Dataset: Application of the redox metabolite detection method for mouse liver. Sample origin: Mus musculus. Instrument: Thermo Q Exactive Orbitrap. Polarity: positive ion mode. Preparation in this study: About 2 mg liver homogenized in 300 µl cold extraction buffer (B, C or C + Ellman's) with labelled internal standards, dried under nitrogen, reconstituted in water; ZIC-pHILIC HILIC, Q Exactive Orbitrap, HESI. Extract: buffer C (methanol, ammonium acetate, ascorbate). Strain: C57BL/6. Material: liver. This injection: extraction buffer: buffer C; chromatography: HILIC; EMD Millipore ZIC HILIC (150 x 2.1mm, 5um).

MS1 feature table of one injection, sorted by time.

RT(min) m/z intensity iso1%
16.33 173.092 2.8e4 -
16.33 222.113 2.6e4 -
16.33 96.081 2.2e4 -
16.35 131.086 2.4e4 -
16.35 90.055 2.3e4 -
16.38 238.180 2.6e4 -
16.40 240.142 2.7e4 -
16.45 146.081 2.3e4 -
16.48 164.136 2.8e4 -
16.48 212.986 2.6e4 -
16.48 171.960 2.3e4 -
16.48 163.079 2.2e4 -
16.50 139.018 1.7e5 -
16.50 252.159 2.6e4 -
16.50 126.091 2.4e4 -
16.50 111.117 2.3e4 -
16.53 251.047 3.1e4 -
16.55 158.118 3.0e4 -
16.55 166.086 2.4e4 -
16.55 327.078 2.3e4 -
16.58 305.134 3.6e4 -
16.58 132.077 3.2e4 -
16.58 309.129 2.6e4 -
16.58 322.295 2.4e4 -
16.61 96.957 6.8e4 -
16.61 237.170 2.9e4 -
16.61 357.283 2.8e4 -
16.66 256.983 3.6e4 -
16.66 123.081 2.8e4 -
16.68 124.076 3.1e4 -
16.71 557.246 3.3e4 -
16.76 346.982 2.7e4 -
16.76 438.841 2.4e4 -
16.78 274.910 2.6e4 -
16.78 445.120 2.5e4 -
16.78 170.118 2.3e4 -
16.81 157.086 2.8e4 -
16.83 221.111 3.1e4 -
16.83 620.436 2.7e4 -
16.86 280.983 4.4e4 -
16.86 115.964 2.7e4 -
16.88 247.227 2.3e4 -
16.88 183.138 2.3e4 -
16.88 104.107 2.3e4 -
17.01 685.202 2.7e4 -
17.03 111.092 1.6e5 -
17.03 120.102 4.0e4 -
17.03 157.029 2.3e4 -
17.06 284.197 1.1e5 -
17.06 181.122 2.5e4 -
17.06 125.038 2.3e4 -
17.08 237.170 2.3e4 -
17.11 139.018 1.4e5 -
17.11 164.136 2.5e4 -
17.16 251.070 2.4e4 -
17.18 115.075 2.7e4 -
17.21 526.431 2.4e4 -
17.23 352.921 3.1e4 -
17.26 148.061 2.8e4 -
17.26 185.092 2.3e4 -
17.28 400.856 2.5e4 -
17.31 317.149 2.3e4 -
17.36 278.269 2.8e4 -
17.36 488.358 2.5e4 -
17.36 188.129 2.4e4 -
17.43 346.982 2.7e4 -
17.46 136.112 2.3e4 -
17.49 257.967 5.6e4 -
17.49 200.165 2.9e4 -
17.49 170.925 2.4e4 -
17.49 214.180 2.3e4 -
17.49 179.128 2.3e4 -
17.51 223.096 2.6e4 -
17.51 251.047 2.5e4 -
17.51 213.185 2.4e4 -
17.51 156.102 2.3e4 -
17.54 319.150 1.3e5 -
17.54 342.139 1.0e5 -
17.54 311.945 3.9e4 -
17.54 323.145 3.2e4 -
17.54 208.118 3.0e4 -
17.54 195.975 2.4e4 -
17.54 191.128 2.4e4 -
17.56 130.933 3.8e4 -
17.56 416.373 2.5e4 -
17.59 174.001 6.8e4 -
17.59 375.937 4.5e4 -
17.59 122.060 3.3e4 -
17.59 763.397 2.7e4 -
17.61 252.159 2.5e4 -
17.64 156.150 2.8e4 -
17.64 364.121 2.7e4 -
17.71 164.136 2.5e4 -
17.74 221.017 3.6e4 -
17.74 179.990 2.5e4 -
17.76 708.801 3.6e4 -
17.76 222.965 2.5e4 -
17.76 418.893 2.3e4 -
17.79 181.939 3.9e4 -
17.79 265.180 3.3e4 -
17.79 620.436 2.3e4 -
17.81 250.994 2.8e4 -
17.84 357.283 2.8e4 -
17.86 225.196 2.7e4 -
17.86 375.925 2.5e4 -
17.89 139.018 1.3e5 -
17.89 230.175 2.2e4 -
17.94 197.009 2.3e4 -
17.99 194.154 2.3e4 -
18.01 198.001 1.5e5 -
18.01 102.013 3.6e4 -
18.04 274.994 8.7e4 -
18.04 106.086 2.3e4 -
18.04 413.884 2.3e4 -
18.04 213.185 2.2e4 -
18.11 374.903 1.3e5 -
18.11 709.086 6.4e4 -
18.11 197.154 2.7e4 -
18.11 412.850 2.2e4 -
18.14 340.267 5.5e4 -
18.14 98.984 4.5e4 -
18.14 137.096 2.5e4 -
18.16 580.322 3.4e4 -
18.16 164.103 2.6e4 -
18.16 452.880 2.4e4 -
18.19 139.018 1.3e5 -
18.19 173.154 3.4e4 -
18.19 612.181 3.1e4 -
18.21 185.092 2.5e4 -
18.21 445.120 2.4e4 -
18.21 258.110 2.3e4 -
18.24 251.978 2.5e4 -
18.26 136.076 2.7e4 -
18.29 297.960 9.7e4 -
18.29 144.043 2.3e4 -
18.29 163.079 2.2e4 -
18.31 274.944 8.5e4 -
18.31 233.968 7.8e4 -
18.31 300.923 3.2e4 -
18.31 126.091 2.7e4 -
18.34 342.139 1.3e5 -
18.34 319.150 1.1e5 -
18.34 708.944 5.2e4 -
18.34 178.131 3.7e4 -
18.34 323.145 3.5e4 -
18.34 305.134 3.0e4 -
18.34 156.102 2.6e4 -
18.34 117.102 2.6e4 -
18.37 403.305 2.3e4 -
18.39 708.871 4.7e4 -
18.39 235.154 2.3e4 -
18.39 155.990 2.2e4 -
18.44 164.136 2.5e4 -
18.47 708.729 3.9e4 -
18.47 416.373 2.3e4 -
18.49 422.865 3.7e4 -
18.52 763.247 6.3e4 -
18.52 96.044 2.3e4 -
18.54 708.801 4.2e4 -
18.57 238.180 2.2e4 -
18.59 305.134 2.7e4 -
18.59 131.163 2.6e4 -
18.59 127.112 2.5e4 -
18.59 179.990 2.5e4 -
18.59 197.117 2.4e4 -
18.62 351.937 6.9e4 -
18.62 280.105 3.2e4 -
18.62 258.110 2.3e4 -
18.64 334.873 3.2e4 -
18.64 375.902 2.7e4 -
18.64 612.181 2.5e4 -
18.64 183.138 2.3e4 -
18.67 759.220 2.5e4 -
18.69 173.117 2.5e4 -
18.74 199.133 2.3e4 -
18.77 197.017 1.2e5 -
18.77 273.960 9.5e4 -
18.79 340.915 2.6e4 -
18.79 133.101 2.4e4 -
18.82 196.967 4.4e4 -
18.84 219.983 8.0e4 -
18.84 165.087 5.5e4 -
18.84 170.118 3.0e4 -
18.84 237.170 2.6e4 -
18.84 364.121 2.5e4 -
18.84 482.405 2.3e4 -
18.87 296.926 1.7e5 -
18.87 200.165 3.1e4 -
18.87 114.111 3.0e4 -
18.87 215.974 3.0e4 -
18.87 168.138 3.0e4 -
18.87 131.086 2.8e4 -
18.87 230.175 2.8e4 -
18.87 195.983 2.7e4 -
18.92 763.246 5.3e4 -
18.92 185.092 2.5e4 -
18.94 198.113 2.8e4 -
18.94 180.045 2.3e4 -
18.97 252.159 2.6e4 -
18.99 708.729 4.0e4 -
19.02 212.164 2.3e4 -
19.04 709.016 4.8e4 -
19.07 709.158 3.2e4 -
19.07 185.165 2.6e4 -
19.07 297.925 2.3e4 -
19.09 300.897 3.3e4 -
19.09 87.092 2.3e4 -
19.09 314.147 2.2e4 -
19.12 362.898 8.1e4 -
19.12 98.984 4.3e4 -
19.12 400.856 3.6e4 -
19.12 185.184 2.4e4 -
19.12 214.940 2.3e4 -
19.14 709.087 4.4e4 -
19.14 763.246 4.4e4 -
19.14 182.024 2.5e4 -
19.14 384.880 2.2e4 -
19.17 218.949 1.4e5 -
19.17 240.931 4.1e4 -
19.17 322.879 3.6e4 -
19.17 240.142 2.8e4 -
19.17 183.138 2.3e4 -
19.17 220.133 2.3e4 -
19.19 140.972 1.6e5 -
19.19 186.944 8.4e4 -
19.19 306.902 3.6e4 -
19.19 366.869 3.4e4 -
19.22 268.893 1.2e5 -
19.22 242.914 9.6e4 -
19.22 284.920 4.7e4 -
19.22 186.912 3.3e4 -
19.22 388.851 2.8e4 -
19.22 457.158 2.7e4 -
19.22 708.801 2.7e4 -
19.22 96.044 2.5e4 -
19.25 374.857 9.9e4 -
19.25 661.816 4.3e4 -
19.25 398.872 3.0e4 -
19.25 570.809 2.9e4 -
19.25 202.934 2.7e4 -
19.25 251.070 2.3e4 -
19.27 180.964 1.5e5 -
19.27 308.886 1.4e5 -
19.27 414.850 1.1e5 -
19.27 226.937 6.5e4 -
19.27 206.943 4.7e4 -
19.27 290.884 3.5e4 -
19.27 378.905 3.4e4 -
19.27 346.895 3.4e4 -
19.27 464.844 2.8e4 -
19.27 191.128 2.8e4 -
19.27 185.092 2.6e4 -
19.27 358.880 2.6e4 -
19.27 348.878 2.5e4 -
19.27 412.867 2.3e4 -
19.30 484.896 8.8e4 -
19.30 546.794 8.3e4 -
19.30 139.018 7.0e4 -
19.30 139.050 4.0e4 -
19.30 220.182 3.0e4 -
19.30 226.904 2.4e4 -
19.30 280.923 2.2e4 -
19.32 454.842 5.0e4 -
19.32 292.908 4.7e4 -
19.32 250.892 3.4e4 -
19.35 128.948 4.1e4 -
19.35 692.749 3.1e4 -
19.35 96.081 2.3e4 -
19.37 286.928 8.5e4 -
19.37 352.900 4.6e4 -
19.40 586.786 5.1e4 -
19.40 378.879 5.0e4 -
19.40 444.851 3.7e4 -
19.40 524.836 3.6e4 -
19.40 550.815 2.8e4 -
19.40 112.076 2.5e4 -
19.40 118.050 2.4e4 -
19.42 480.821 3.7e4 -
19.45 202.069 1.4e5 -
19.45 319.150 1.1e5 -
19.45 162.113 1.0e5 -
19.45 342.139 8.3e4 -
19.45 208.118 6.6e4 -
19.45 139.050 5.5e4 -
19.45 258.110 4.6e4 -
19.45 137.071 3.5e4 -
19.45 132.077 2.6e4 -
19.47 425.287 5.1e4 -
19.47 665.820 4.6e4 -
19.47 763.477 3.3e4 -
19.50 592.828 1.5e5 -
19.50 508.847 1.3e5 -
19.50 654.829 1.0e5 -
19.50 738.812 6.5e4 -
19.50 652.757 6.4e4 -
19.50 844.774 6.4e4 -
19.50 848.718 4.0e4 -
19.50 381.878 3.9e4 -
19.50 604.794 3.9e4 -
19.50 557.246 3.4e4 -
19.50 96.044 2.4e4 -
19.50 160.133 2.2e4 -
19.52 208.939 2.2e5 -
19.52 424.864 2.2e5 -
19.52 420.867 1.0e5 -
19.52 826.739 7.9e4 -
19.52 464.883 6.6e4 -
19.52 531.816 6.4e4 -
19.52 603.820 6.1e4 -
19.52 822.793 5.6e4 -
19.52 435.855 3.3e4 -
19.52 917.764 2.5e4 -
19.52 126.091 2.3e4 -
19.55 676.810 1.2e5 -
19.55 204.123 1.1e5 -
19.55 184.073 1.1e5 -
19.55 764.738 1.1e5 -
19.55 316.188 9.0e4 26
19.55 104.107 8.8e4 -
19.55 203.053 7.8e4 -
19.55 487.841 5.6e4 -
19.55 551.813 5.5e4 -
19.55 709.783 4.3e4 -
19.55 795.738 4.3e4 -
19.55 273.167 4.1e4 -
19.55 590.807 3.9e4 -
19.55 886.765 3.0e4 -
19.55 657.776 2.8e4 -
19.55 87.092 2.3e4 -
19.57 707.811 5.9e4 -
19.57 128.958 5.4e4 -
19.57 139.050 4.4e4 -
19.57 711.755 4.4e4 -
19.57 678.769 3.5e4 -
19.57 822.741 3.4e4 -
19.57 824.765 3.4e4 -
19.57 261.121 2.8e4 -
19.60 358.892 1.3e5 -
19.60 354.895 8.4e4 -
19.60 605.792 7.5e4 -
19.60 623.828 6.0e4 -
19.60 667.793 5.4e4 -
19.60 418.871 5.3e4 -
19.60 519.839 4.6e4 -
19.60 835.756 4.2e4 -
19.60 215.125 3.4e4 -
19.60 685.828 2.6e4 -
19.60 676.770 2.5e4 -
19.60 118.050 2.4e4 -
19.62 234.077 1.9e5 -
19.62 402.882 1.7e5 -
19.62 804.758 1.2e5 -
19.62 698.792 1.2e5 -
19.62 296.918 1.2e5 -
19.62 486.864 1.0e5 -
19.62 570.847 9.9e4 -
19.62 498.831 5.8e4 -
19.62 594.802 5.5e4 -
19.62 687.801 5.2e4 -
19.62 813.775 4.8e4 -
19.62 833.784 4.5e4 -
19.62 275.913 4.3e4 -
19.62 539.847 4.2e4 -
19.62 954.682 3.8e4 -
19.62 932.700 3.5e4 -
19.62 700.766 3.0e4 -
19.62 774.744 2.8e4 -
19.65 318.900 2.6e5 -
19.65 398.885 6.3e4 -
19.65 656.802 5.5e4 -
19.65 634.820 5.1e4 -
19.65 583.810 4.8e4 -
19.65 762.764 3.5e4 -
19.65 612.837 3.4e4 -
19.65 837.727 3.2e4 -
19.65 864.784 3.0e4 -
19.67 658.774 2.3e5 -
19.67 499.828 6.1e4 -
19.67 815.747 4.8e4 -
19.67 729.792 4.7e4 -
19.67 751.774 4.3e4 -
19.67 749.802 4.1e4 -
19.67 771.783 4.0e4 -
19.67 265.180 3.5e4 -
19.67 496.820 2.9e4 -
19.67 173.117 2.7e4 -
19.67 526.831 2.5e4 -
19.67 185.184 2.3e4 -
19.70 636.793 1.8e5 -
19.70 157.083 9.2e4 -
19.70 625.787 6.0e4 -
19.70 581.838 5.6e4 -
19.70 139.050 4.8e4 -
19.70 928.758 4.6e4 -
19.70 466.842 4.2e4 -
19.70 645.810 3.6e4 -
19.70 855.765 3.5e4 -
19.70 897.757 3.4e4 -
19.70 637.780 3.3e4 -
19.70 166.975 2.8e4 -
